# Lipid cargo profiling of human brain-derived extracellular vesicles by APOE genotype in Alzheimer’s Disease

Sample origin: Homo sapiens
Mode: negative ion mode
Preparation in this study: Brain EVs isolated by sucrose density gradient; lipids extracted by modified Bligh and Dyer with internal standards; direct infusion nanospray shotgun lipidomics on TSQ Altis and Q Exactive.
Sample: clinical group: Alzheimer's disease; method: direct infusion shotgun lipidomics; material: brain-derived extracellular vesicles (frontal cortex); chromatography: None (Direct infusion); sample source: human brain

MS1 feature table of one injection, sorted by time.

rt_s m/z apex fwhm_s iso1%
2 876.590 7.4e4 5 -
2 752.851 7.2e4 4 -
2 776.945 7.2e4 3 -
2 825.666 7.0e4 4 -
3 812.509 7.8e4 4 -
3 886.655 7.6e4 5 -
3 724.530 7.4e4 5 -
3 782.570 6.9e4 3 -
3 870.661 6.5e4 4 -
3 799.532 6.4e4 5 -
3 856.645 5.9e4 4 -
3 756.593 5.8e4 5 -
3 838.597 5.7e4 3 -
3 828.564 7.7e4 5 -
3 830.553 7.6e4 4 -
3 818.491 7.3e4 5 -
3 899.531 6.7e4 5 -
3 805.504 6.3e4 3 -
4 751.530 6.9e4 5 -
4 879.671 6.7e4 4 -
4 755.580 6.6e4 5 -
4 832.517 6.3e4 5 -
4 870.516 5.7e4 4 -
4 826.560 7.9e4 4 -
4 756.557 7.7e4 4 -
4 838.525 7.0e4 5 -
4 896.494 5.9e4 4 -
9 616.239 4.8e2 5 -
9 616.251 4.5e2 5 -
10 616.193 5.8e2 7 -
10 616.204 5.1e2 12 -
11 616.183 6.8e2 6 -
11 616.162 6.3e2 16 -
11 616.173 6.2e2 7 -
11 616.211 4.8e2 4 -
11 651.430 1.3e2 3 -
13 665.266 1.7e2 2 -
13 616.069 3.9e2 3 -
14 616.088 6.5e2 4 -
14 616.078 4.2e2 5 -
14 616.097 7.1e2 4 -
14 665.253 3.4e2 9 -
15 616.142 6.0e2 13 -
18 616.226 5.1e2 6 -
18 616.131 5.2e2 8 -
18 616.314 1.5e2 5 -
20 616.079 6.8e2 5 -
20 616.070 6.6e2 6 -
20 616.060 4.7e2 3 -
22 616.120 5.8e2 5 -
22 665.266 3.6e2 6 -
24 616.099 5.8e2 5 -
24 616.108 5.6e2 3 -
24 616.306 1.7e2 3 -
26 755.581 7.1e4 3 -
27 832.515 7.8e4 3 -
27 856.500 7.6e4 3 -
27 838.597 7.9e4 3 -
27 912.568 7.0e4 4 -
27 899.513 5.8e4 4 -
28 889.583 6.6e4 6 -
28 740.524 6.0e4 4 -
28 898.547 5.7e4 5 -
28 720.861 6.9e4 9 -
28 842.551 6.4e4 3 -
29 870.516 7.5e4 5 -
29 800.508 6.4e4 5 -
29 914.505 7.6e4 6 -
29 608.437 6.0e4 5 -
30 859.628 7.0e4 3 -
30 557.309 6.5e4 5 -
30 853.509 7.8e4 8 -
31 703.508 7.8e4 16 -
31 916.523 7.7e4 7 -
32 856.645 7.5e4 16 -
32 910.940 6.7e4 10 -
32 851.565 7.4e4 4 -
32 805.543 7.3e4 3 -
33 614.529 7.0e4 6 -
34 653.493 7.7e4 12 -
34 774.966 7.7e4 9 -
34 671.595 7.3e4 6 -
34 743.488 6.8e4 4 -
35 780.591 7.8e4 6 -
35 647.467 5.9e4 6 -
36 800.509 7.3e4 15 -
36 914.505 7.4e4 10 -
36 868.565 6.1e4 6 -
37 872.569 6.8e4 6 -
37 805.522 6.5e4 3 -
37 861.680 6.8e4 8 -
38 838.525 7.9e4 3 -
38 835.647 8.0e4 12 -
39 889.569 6.7e4 5 -
39 755.580 6.5e4 13 -
40 856.499 7.2e4 6 -
42 899.512 6.9e4 7 -
42 557.308 6.7e4 7 -
42 836.946 6.6e4 10 -
42 760.950 7.5e4 12 -
43 559.288 7.3e4 6 -
43 674.369 6.7e4 11 -
43 830.593 6.4e4 5 -
43 682.509 5.8e4 5 -
44 776.945 7.7e4 5 -
44 910.940 7.6e4 23 -
44 583.288 6.9e4 8 -
44 896.494 6.7e4 7 -
44 787.735 6.0e4 5 -
46 881.501 7.2e4 8 -
47 942.929 7.4e4 6 -
48 656.512 7.5e4 7 -
48 581.435 7.2e4 5 -
48 653.493 7.1e4 4 -
48 848.509 5.6e4 5 -
49 892.933 7.6e4 17 -
50 745.523 7.9e4 18 -
50 856.499 7.0e4 6 -
50 622.373 6.5e4 5 -
50 641.351 6.2e4 4 -
52 828.578 7.5e4 20 -
52 818.490 6.9e4 5 -
52 687.498 5.7e4 4 -
52 725.514 5.9e4 4 -
53 736.406 5.9e4 4 -
54 783.537 7.6e4 8 -
54 789.359 5.4e4 5 -
55 879.672 7.9e4 14 -
55 886.654 7.8e4 12 -
55 621.445 7.1e4 5 -
55 870.660 7.1e4 10 -
55 914.505 7.0e4 4 -
55 899.511 6.9e4 4 -
55 674.368 6.9e4 4 -
55 606.379 6.6e4 7 -
55 790.504 6.6e4 4 -
55 790.598 5.9e4 5 -
55 835.648 7.5e4 3 -
55 896.567 7.0e4 3 -
56 842.935 7.9e4 5 -
56 780.592 7.5e4 14 -
56 850.667 7.3e4 4 -
56 656.512 7.0e4 9 -
58 874.583 6.2e4 2 -
58 756.520 7.8e4 20 -
58 856.645 7.3e4 15 -
58 906.660 7.0e4 7 -
58 755.580 6.8e4 14 -
58 820.546 5.9e4 3 -
59 752.534 7.5e4 4 -
59 779.522 7.5e4 6 -
59 754.517 7.0e4 5 -
59 823.567 5.8e4 7 -
59 805.522 7.0e4 16 -
59 828.538 6.1e4 8 -
59 810.947 5.9e4 8 -
60 881.502 7.5e4 13 -
60 594.342 6.7e4 5 -
60 674.368 5.8e4 2 -
60 872.640 7.6e4 6 -
60 648.353 5.6e4 5 -
62 783.538 7.2e4 4 -
62 634.336 5.2e4 5 -
63 696.374 7.1e4 5 -
63 803.544 6.8e4 5 -
63 830.593 5.9e4 4 -
63 682.509 5.0e4 3 -
63 854.555 7.3e4 5 -
63 659.539 7.3e4 6 -
64 622.373 5.8e4 6 -
65 650.368 6.9e4 4 -
65 832.609 6.4e4 9 -
65 818.490 6.0e4 3 -
65 914.542 5.9e4 3 -
65 853.848 5.6e4 5 -
65 752.560 7.9e4 4 -
65 842.935 5.9e4 5 -
66 760.950 7.6e4 16 -
66 720.861 6.9e4 19 -
66 736.406 6.0e4 6 -
67 819.520 7.1e4 20 -
67 813.585 6.8e4 3 -
67 700.603 6.7e4 3 -
67 581.435 6.5e4 6 -
67 724.530 6.4e4 12 -
67 761.554 6.4e4 6 -
67 872.567 5.8e4 4 -
68 877.656 5.8e4 5 -
69 896.494 7.3e4 19 -
70 656.512 7.3e4 11 -
70 916.522 6.9e4 4 -
70 647.467 6.6e4 6 -
70 703.508 6.0e4 2 -
70 914.505 6.3e4 8 -
70 968.946 6.2e4 4 -
71 594.964 7.4e4 16 -
71 776.524 7.0e4 9 -
71 842.550 7.7e4 19 -
71 871.536 6.9e4 18 -
72 906.660 7.6e4 12 -
72 889.582 7.5e4 17 -
72 795.520 7.3e4 7 -
72 764.538 6.7e4 7 -
72 868.565 6.1e4 6 -
72 723.518 5.6e4 7 -
72 676.384 5.6e4 6 -
72 653.493 7.3e4 38 -
72 765.553 7.0e4 8 -
72 870.624 6.9e4 15 -
72 581.435 6.9e4 15 -
72 780.592 6.2e4 8 -
73 830.554 7.9e4 49 -
73 559.288 7.5e4 4 -
73 805.523 6.8e4 7 -
73 792.938 6.1e4 4 -
73 832.608 6.0e4 5 -
73 818.490 5.9e4 7 -
73 854.555 5.4e4 10 -
73 799.566 7.4e4 10 -
73 688.267 6.3e4 7 -
73 743.488 5.6e4 4 -
73 787.736 5.4e4 5 -
75 828.578 7.5e4 14 -
75 942.929 6.9e4 15 -
75 703.507 5.2e4 4 -
75 822.635 4.8e4 3 -
75 837.624 7.6e4 3 -
75 850.667 7.2e4 6 -
75 737.511 7.2e4 9 -
75 838.525 6.9e4 5 -
75 874.675 6.2e4 5 -
76 851.565 7.9e4 6 -
76 870.660 7.4e4 9 -
76 856.499 7.1e4 7 -
76 726.947 6.9e4 4 -
76 562.315 6.9e4 9 -
76 878.631 6.4e4 7 -
76 769.573 6.4e4 10 -
76 930.536 6.1e4 3 -
76 988.845 6.0e4 2 -
76 749.997 6.1e4 4 -
78 740.013 4.2e4 5 -
78 832.609 5.7e4 3 -
78 968.946 5.7e4 9 -
78 899.513 5.5e4 6 -
78 674.368 5.3e4 7 -
80 594.342 6.4e4 11 -
80 565.440 4.2e4 4 -
80 715.005 7.3e4 16 -
80 703.507 7.1e4 6 -
80 914.542 6.2e4 5 -
81 988.846 6.0e4 5 -
81 557.309 4.9e4 3 -
82 776.524 7.9e4 5 -
83 845.612 7.3e4 9 -
83 641.351 5.9e4 6 -
83 648.353 5.3e4 3 -
83 841.537 6.5e4 15 -
83 583.288 5.9e4 12 -
83 854.556 5.6e4 4 -
83 947.515 5.4e4 6 -
84 799.534 7.3e4 8 -
84 916.522 7.2e4 11 -
84 876.589 6.8e4 7 -
84 798.566 6.6e4 4 -
85 784.515 7.4e4 10 -
85 803.582 7.2e4 5 -
85 856.645 7.2e4 4 -
85 655.564 7.1e4 12 -
85 781.522 7.0e4 3 -
85 896.494 6.7e4 6 -
85 853.510 6.6e4 14 -
85 912.569 5.8e4 5 -
85 729.546 7.6e4 8 -
85 795.520 7.0e4 12 -
85 661.548 6.2e4 18 -
85 886.510 6.1e4 10 -
85 614.529 5.3e4 5 -
86 570.466 7.7e4 16 -
86 914.505 7.4e4 7 -
86 847.628 7.0e4 4 -
86 745.523 5.9e4 5 -
86 939.838 5.3e4 5 -
86 807.538 7.8e4 28 -
86 724.530 7.4e4 17 -
87 819.520 6.9e4 13 -
87 889.583 6.5e4 11 -
87 727.530 6.3e4 16 -
87 827.493 4.8e4 5 -
87 671.596 6.8e4 4 -
87 795.573 6.6e4 10 -
87 606.379 6.5e4 13 -
87 822.635 6.1e4 6 -
88 659.948 6.6e4 9 -
88 792.939 6.0e4 5 -
89 878.631 6.2e4 13 -
89 622.373 6.2e4 8 -
89 942.929 6.1e4 2 -
89 818.549 7.1e4 5 -
90 654.949 5.7e4 5 -
90 594.964 5.5e4 10 -
91 856.645 5.7e4 5 -
91 797.518 7.9e4 4 -
91 769.572 7.8e4 4 -
91 776.524 7.6e4 6 -
91 694.476 6.9e4 6 -
91 772.518 6.5e4 8 -
91 581.435 6.5e4 7 -
91 798.486 6.0e4 3 -
91 668.380 5.7e4 8 -
92 805.522 7.4e4 9 -
92 874.675 6.5e4 9 -
92 828.539 6.1e4 9 -
92 832.609 6.0e4 5 -
92 845.539 7.3e4 17 -
92 729.545 6.2e4 8 -
92 906.661 5.5e4 9 -
93 835.648 7.6e4 27 -
93 780.592 6.8e4 16 -
93 823.567 5.5e4 6 -
94 886.510 6.6e4 7 -
94 769.519 5.6e4 4 -
94 805.543 5.3e4 6 -
96 557.308 6.6e4 13 -
96 960.938 6.6e4 13 -
96 560.592 6.2e4 8 -
97 703.508 7.9e4 7 -
97 743.488 7.5e4 5 -
97 592.950 6.8e4 6 -
97 868.565 5.6e4 5 -
97 756.519 6.8e4 4 -
97 912.569 5.3e4 4 -
97 558.237 5.2e4 3 -
98 715.004 7.6e4 14 -
98 594.342 7.5e4 9 -
98 793.559 7.4e4 22 -
98 583.288 6.8e4 7 -
98 564.295 6.7e4 9 -
98 802.541 6.2e4 7 -
98 614.529 5.5e4 4 -
99 876.938 7.2e4 7 -
99 745.523 6.7e4 12 -
99 709.442 5.2e4 4 -
99 860.540 6.9e4 3 -
99 813.585 6.3e4 7 -
99 727.530 4.8e4 4 -
100 727.493 6.4e4 5 -
100 790.504 5.6e4 4 -
100 805.543 6.7e4 6 -
101 682.575 7.5e4 5 -
102 818.549 8.0e4 8 -
102 851.564 7.9e4 17 -
102 870.551 7.8e4 22 -
102 562.315 7.7e4 29 -
102 872.640 7.7e4 25 -
102 899.512 7.3e4 7 -
102 769.572 7.2e4 8 -
102 874.675 6.9e4 2 -
102 856.645 6.8e4 4 -
102 889.582 6.4e4 5 -
102 870.660 6.3e4 11 -
102 698.605 6.3e4 9 -
102 805.522 6.0e4 5 -
102 754.517 5.9e4 11 -
102 931.639 7.4e4 8 -
102 699.479 6.6e4 6 -
103 737.511 6.8e4 9 -
103 779.522 6.8e4 6 -
103 803.582 5.7e4 6 -
103 642.947 5.6e4 6 -
104 916.522 6.8e4 7 -
104 795.573 6.3e4 5 -
104 561.109 5.7e4 4 -
104 687.498 5.3e4 5 -
104 942.929 7.5e4 13 -
104 918.545 6.7e4 23 -
104 899.531 6.5e4 15 -
104 804.957 6.2e4 6 -
104 874.840 5.7e4 9 -
104 851.660 4.9e4 4 -
105 988.846 6.0e4 4 -
106 860.538 5.9e4 6 -
106 845.538 7.1e4 9 -
106 914.506 6.8e4 9 -
106 562.589 5.3e4 3 -
106 813.586 5.3e4 4 -
106 699.479 4.9e4 5 -
107 886.510 6.2e4 5 -
107 881.502 6.2e4 6 -
107 769.519 7.1e4 8 -
107 581.435 6.8e4 7 -
107 805.543 6.1e4 4 -
107 870.624 5.1e4 6 -
108 795.519 6.8e4 14 -
108 781.522 5.8e4 8 -
109 807.537 7.8e4 9 -
109 976.932 7.1e4 3 -
109 776.524 5.8e4 5 -
110 870.516 7.6e4 24 -
110 558.237 6.4e4 8 -
